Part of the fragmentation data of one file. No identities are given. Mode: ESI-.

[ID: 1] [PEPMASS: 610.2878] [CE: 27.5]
n	mz	RA (%)
1	61.988	100
2	550.309	2

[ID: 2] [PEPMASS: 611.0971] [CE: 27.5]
n	mz	RA (%)
1	191.178	87
2	251.847	100
3	395.253	87
4	607.787	82

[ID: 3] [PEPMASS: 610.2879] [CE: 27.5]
n	mz	RA (%)
1	61.988	100

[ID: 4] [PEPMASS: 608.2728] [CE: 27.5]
n	mz	RA (%)
1	59.014	5
2	61.988	100
3	97.029	3
4	139.040	5
5	548.296	10

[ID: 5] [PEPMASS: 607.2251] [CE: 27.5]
n	mz	RA (%)
1	60.993	19
2	88.988	100
3	89.024	2

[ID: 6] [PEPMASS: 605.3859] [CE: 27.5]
n	mz	RA (%)
1	117.035	97
2	119.050	39
3	121.029	56
4	132.058	35
5	145.030	94
6	162.033	31
7	217.072	47
8	301.166	55
9	303.165	39
10	605.386	100

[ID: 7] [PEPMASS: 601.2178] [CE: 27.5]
n	mz	RA (%)
1	59.014	2
2	78.959	3
3	96.960	100

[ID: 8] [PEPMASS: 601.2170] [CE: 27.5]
n	mz	RA (%)
1	78.959	4
2	96.960	100

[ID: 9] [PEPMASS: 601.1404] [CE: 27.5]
n	mz	RA (%)
1	78.959	70
2	96.960	22
3	96.970	100
4	138.980	3
5	259.023	27
6	601.142	4

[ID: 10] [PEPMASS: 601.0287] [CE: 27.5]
n	mz	RA (%)
1	59.014	100
2	117.004	10
3	159.015	77
4	174.993	19
5	201.026	27
6	217.003	42
7	301.027	38
8	317.005	29
9	359.017	12
10	541.006	22

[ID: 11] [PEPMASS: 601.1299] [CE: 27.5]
n	mz	RA (%)
1	78.959	5
2	96.960	100

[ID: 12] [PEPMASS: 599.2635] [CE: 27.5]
n	mz	RA (%)
1	82.954	100

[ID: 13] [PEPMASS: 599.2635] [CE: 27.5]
n	mz	RA (%)
1	82.954	100

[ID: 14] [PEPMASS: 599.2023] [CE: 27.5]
n	mz	RA (%)
1	78.959	5
2	96.960	100

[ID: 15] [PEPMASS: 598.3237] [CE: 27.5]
n	mz	RA (%)
1	77.977	3
2	82.954	100
3	84.009	65
4	84.951	15
5	277.217	40

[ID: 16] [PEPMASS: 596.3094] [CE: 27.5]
n	mz	RA (%)
1	59.014	4
2	61.988	100

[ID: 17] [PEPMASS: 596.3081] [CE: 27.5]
n	mz	RA (%)
1	59.014	15
2	61.988	100

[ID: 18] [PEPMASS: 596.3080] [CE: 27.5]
n	mz	RA (%)
1	59.014	3
2	61.988	100

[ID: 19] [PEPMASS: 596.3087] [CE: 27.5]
n	mz	RA (%)
1	59.014	4
2	61.988	100
3	191.056	3

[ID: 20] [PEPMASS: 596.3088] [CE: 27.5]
n	mz	RA (%)
1	61.988	100

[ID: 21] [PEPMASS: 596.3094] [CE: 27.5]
n	mz	RA (%)
1	59.014	4
2	61.988	100

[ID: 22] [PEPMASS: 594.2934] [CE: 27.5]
n	mz	RA (%)
1	59.014	7
2	61.988	100

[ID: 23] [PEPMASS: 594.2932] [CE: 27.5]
n	mz	RA (%)
1	61.988	100

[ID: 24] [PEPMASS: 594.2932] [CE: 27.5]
n	mz	RA (%)
1	59.014	6
2	61.988	100
3	515.300	3
4	516.306	5
5	534.318	3

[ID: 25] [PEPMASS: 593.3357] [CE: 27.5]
n	mz	RA (%)
1	59.014	100
2	60.017	2
3	61.988	11
4	85.030	2
5	489.316	2
6	515.292	9
7	533.308	6

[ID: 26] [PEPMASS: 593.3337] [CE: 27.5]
n	mz	RA (%)
1	59.014	100
2	533.312	3

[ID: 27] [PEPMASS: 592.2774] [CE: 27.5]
n	mz	RA (%)
1	59.014	6
2	61.988	100
3	514.289	4

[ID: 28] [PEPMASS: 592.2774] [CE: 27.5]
n	mz	RA (%)
1	59.014	31
2	61.988	100
3	85.030	2
4	124.016	2
5	488.310	2
6	514.292	2
7	531.296	3
8	532.299	8

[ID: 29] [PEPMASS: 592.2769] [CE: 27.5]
n	mz	RA (%)
1	59.014	24
2	60.017	2
3	61.988	100
4	85.029	2
5	484.279	3
6	531.295	3
7	532.299	5

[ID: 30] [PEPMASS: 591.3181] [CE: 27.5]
n	mz	RA (%)
1	59.014	100
2	531.298	3

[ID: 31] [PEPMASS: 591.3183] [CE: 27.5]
n	mz	RA (%)
1	59.014	100

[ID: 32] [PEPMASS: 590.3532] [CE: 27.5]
n	mz	RA (%)
1	59.014	15
2	61.988	22
3	120.012	43
4	154.058	3
5	183.938	3
6	294.216	3
7	409.312	10
8	425.344	76
9	469.333	100
10	590.356	26

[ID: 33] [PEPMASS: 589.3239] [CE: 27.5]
n	mz	RA (%)
1	72.993	3
2	75.009	100
3	116.929	7

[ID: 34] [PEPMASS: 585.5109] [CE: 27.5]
n	mz	RA (%)
1	255.233	100

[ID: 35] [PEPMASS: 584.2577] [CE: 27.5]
n	mz	RA (%)
1	59.014	8
2	61.988	100
3	71.014	2
4	85.030	2
5	89.025	2
6	101.024	2
7	191.056	2
8	524.270	4

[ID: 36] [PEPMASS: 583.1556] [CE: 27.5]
n	mz	RA (%)
1	78.959	7
2	96.960	100

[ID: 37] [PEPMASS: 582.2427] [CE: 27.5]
n	mz	RA (%)
1	59.014	5
2	61.988	100
3	71.014	4
4	89.025	4
5	101.024	2
6	116.929	4
7	160.017	3
8	191.057	2
9	195.066	2
10	522.263	3

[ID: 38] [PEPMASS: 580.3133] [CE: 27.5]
n	mz	RA (%)
1	59.014	57
2	60.017	7
3	61.018	7
4	61.988	100

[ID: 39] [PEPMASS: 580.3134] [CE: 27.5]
n	mz	RA (%)
1	59.014	9
2	61.988	100

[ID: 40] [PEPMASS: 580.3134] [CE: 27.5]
n	mz	RA (%)
1	59.014	6
2	61.988	100

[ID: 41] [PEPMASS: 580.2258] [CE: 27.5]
n	mz	RA (%)
1	59.014	4
2	61.988	100
3	71.014	4
4	89.024	5
5	99.009	2
6	519.239	2
7	520.247	6

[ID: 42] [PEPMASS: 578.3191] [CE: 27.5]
n	mz	RA (%)
1	61.988	100
2	145.030	7

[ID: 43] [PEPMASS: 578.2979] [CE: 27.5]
n	mz	RA (%)
1	59.014	4
2	61.988	100

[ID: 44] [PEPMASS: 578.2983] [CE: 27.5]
n	mz	RA (%)
1	59.014	14
2	60.017	2
3	61.988	100
4	499.300	2
5	500.301	4

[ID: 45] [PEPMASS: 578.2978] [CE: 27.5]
n	mz	RA (%)
1	59.014	14
2	61.988	100

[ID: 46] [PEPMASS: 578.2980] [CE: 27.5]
n	mz	RA (%)
1	59.014	23
2	60.017	3
3	61.018	2
4	61.988	100

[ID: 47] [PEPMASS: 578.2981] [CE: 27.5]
n	mz	RA (%)
1	59.014	29
2	60.017	3
3	61.988	100

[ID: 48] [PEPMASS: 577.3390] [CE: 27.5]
n	mz	RA (%)
1	59.014	100
2	517.315	5

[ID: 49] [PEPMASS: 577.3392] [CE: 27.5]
n	mz	RA (%)
1	59.014	100
2	517.321	5

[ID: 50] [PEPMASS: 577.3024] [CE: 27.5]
n	mz	RA (%)
1	59.014	100
2	92.108	99
3	182.872	46
4	237.926	52
5	464.414	51
6	525.709	48

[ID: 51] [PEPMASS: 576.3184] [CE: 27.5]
n	mz	RA (%)
1	59.014	100
2	61.988	37
3	101.025	24
4	268.336	25

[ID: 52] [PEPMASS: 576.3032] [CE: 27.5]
n	mz	RA (%)
1	61.988	100

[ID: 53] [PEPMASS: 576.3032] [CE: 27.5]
n	mz	RA (%)
1	61.988	100

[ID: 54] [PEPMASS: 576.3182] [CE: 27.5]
n	mz	RA (%)
1	59.014	100
2	61.988	47
3	77.011	4
4	100.865	4
5	204.834	4
6	314.237	4
7	465.181	5
8	467.350	5
9	498.294	8
10	533.314	10

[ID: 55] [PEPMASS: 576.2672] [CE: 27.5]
n	mz	RA (%)
1	59.014	22
2	61.988	100
3	498.294	6

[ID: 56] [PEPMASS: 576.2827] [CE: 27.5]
n	mz	RA (%)
1	59.014	6
2	61.988	100

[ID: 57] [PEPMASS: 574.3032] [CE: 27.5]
n	mz	RA (%)
1	92.108	100
2	111.914	52
3	188.820	50
4	209.978	54
5	408.969	52

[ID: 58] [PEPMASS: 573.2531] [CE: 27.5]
n	mz	RA (%)
1	99.926	11
2	116.929	100

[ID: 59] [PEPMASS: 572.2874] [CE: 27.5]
n	mz	RA (%)
1	59.014	15
2	61.989	100
3	92.108	31
4	115.010	13
5	180.784	12
6	207.181	14
7	232.047	13
8	408.478	13

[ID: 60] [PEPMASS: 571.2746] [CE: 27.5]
n	mz	RA (%)
1	61.988	5
2	99.926	23
3	100.934	7
4	115.921	100
5	116.929	5
6	145.029	6
7	441.338	5
8	471.352	5
9	541.264	4
10	571.274	56

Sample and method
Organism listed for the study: Crataegus pinnatifida
Acquired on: Q Exactive
Title: Reference metabolome of Crataegus pinnatifida, several tissues, redundant spectra removed
